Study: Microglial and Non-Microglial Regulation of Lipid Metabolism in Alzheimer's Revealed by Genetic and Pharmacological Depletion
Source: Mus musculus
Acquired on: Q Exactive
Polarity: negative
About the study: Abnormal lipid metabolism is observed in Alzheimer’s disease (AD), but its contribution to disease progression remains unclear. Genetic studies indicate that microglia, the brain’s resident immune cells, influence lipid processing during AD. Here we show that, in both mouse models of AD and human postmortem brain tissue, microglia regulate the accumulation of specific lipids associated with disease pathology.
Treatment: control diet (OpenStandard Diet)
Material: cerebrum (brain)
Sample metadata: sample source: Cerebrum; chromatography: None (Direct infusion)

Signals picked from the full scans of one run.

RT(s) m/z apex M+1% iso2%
197 816.573 3.6e4 52 -
197 833.550 3.2e4 - -
197 790.550 2.9e4 - -
197 879.603 2.5e4 - -
197 736.483 2.4e4 - -
197 750.497 2.2e4 101 -
197 749.491 2.2e4 - -
197 724.985 2.1e4 - -
197 735.476 1.9e4 - -
197 754.955 8.3e3 - -
197 592.964 7.5e3 - -
201 925.922 8.8e4 - -
201 858.924 8.5e4 - -
201 759.937 8.3e4 - -
201 908.921 8.0e4 31 -
201 808.928 7.0e4 58 -
201 975.918 6.3e4 66 -
201 667.941 6.2e4 - -
201 634.946 5.9e4 - -
201 767.934 5.2e4 - -
201 708.934 5.2e4 - -
201 790.936 5.0e4 55 -
201 941.918 4.8e4 - -
201 619.915 4.7e4 54 -
201 600.510 4.5e4 - -
201 560.452 4.3e4 - -
201 816.573 4.2e4 - -
201 800.930 4.2e4 - -
201 804.952 4.0e4 - -
201 593.448 3.9e4 - -
201 926.424 3.7e4 - -
201 883.923 3.6e4 - -
201 726.541 3.6e4 - -
201 650.939 3.4e4 65 -
201 740.939 3.2e4 - -
201 909.423 3.2e4 79 -
201 805.518 3.0e4 - -
201 724.944 3.0e4 - -
201 933.920 2.9e4 - -
201 808.511 2.9e4 - -
201 824.937 2.6e4 - -
201 630.958 2.6e4 - -
201 841.926 2.5e4 - -
201 664.346 2.4e4 - -
201 786.562 2.3e4 - -
201 658.938 2.3e4 - -
201 893.427 2.3e4 76 -
201 887.475 2.2e4 - -
201 974.915 2.2e4 - -
201 758.531 2.1e4 - -
201 918.944 2.1e4 - -
201 668.443 2.1e4 - -
201 575.442 1.8e4 - -
201 892.423 1.8e4 - -
201 783.930 1.6e4 - -
201 943.800 1.6e4 - -
201 701.943 1.6e4 - -
201 724.964 1.5e4 - -
201 723.514 1.5e4 - -
201 846.526 1.4e4 - -
201 751.436 1.3e4 - -
201 824.958 1.2e4 - -
201 856.946 1.2e4 - -
201 747.514 9.2e4 44 -
201 842.930 9.2e4 - -
201 760.510 8.3e4 37 74
201 958.917 8.3e4 - -
201 787.529 8.3e4 - -
201 774.541 8.0e4 51 -
201 836.941 7.5e4 22 -
201 746.510 7.3e4 - -
201 938.829 7.1e4 - -
201 942.923 6.9e4 - -
201 882.525 6.7e4 - -
201 756.379 6.5e4 45 -
201 810.942 5.7e4 - -
201 804.573 5.5e4 45 -
201 579.276 5.4e4 - -
201 567.948 5.4e4 - -
201 750.541 5.4e4 47 -
201 991.913 5.2e4 - -
201 580.961 5.0e4 - -
201 960.932 4.9e4 - -
201 694.954 4.9e4 - -
201 982.861 4.9e4 - -
201 684.942 4.8e4 - -
201 624.952 4.7e4 - -
201 865.499 4.6e4 - -
201 693.442 4.6e4 - -
201 806.494 4.4e4 - -
201 659.547 4.4e4 46 52
201 941.802 4.4e4 - -
201 610.449 4.3e4 69 -
201 868.947 4.1e4 - -
201 853.843 4.1e4 - -
201 983.809 4.1e4 74 -
201 580.269 4.1e4 - -
201 601.950 4.0e4 - -
201 776.434 4.0e4 - -
201 690.942 4.0e4 - -
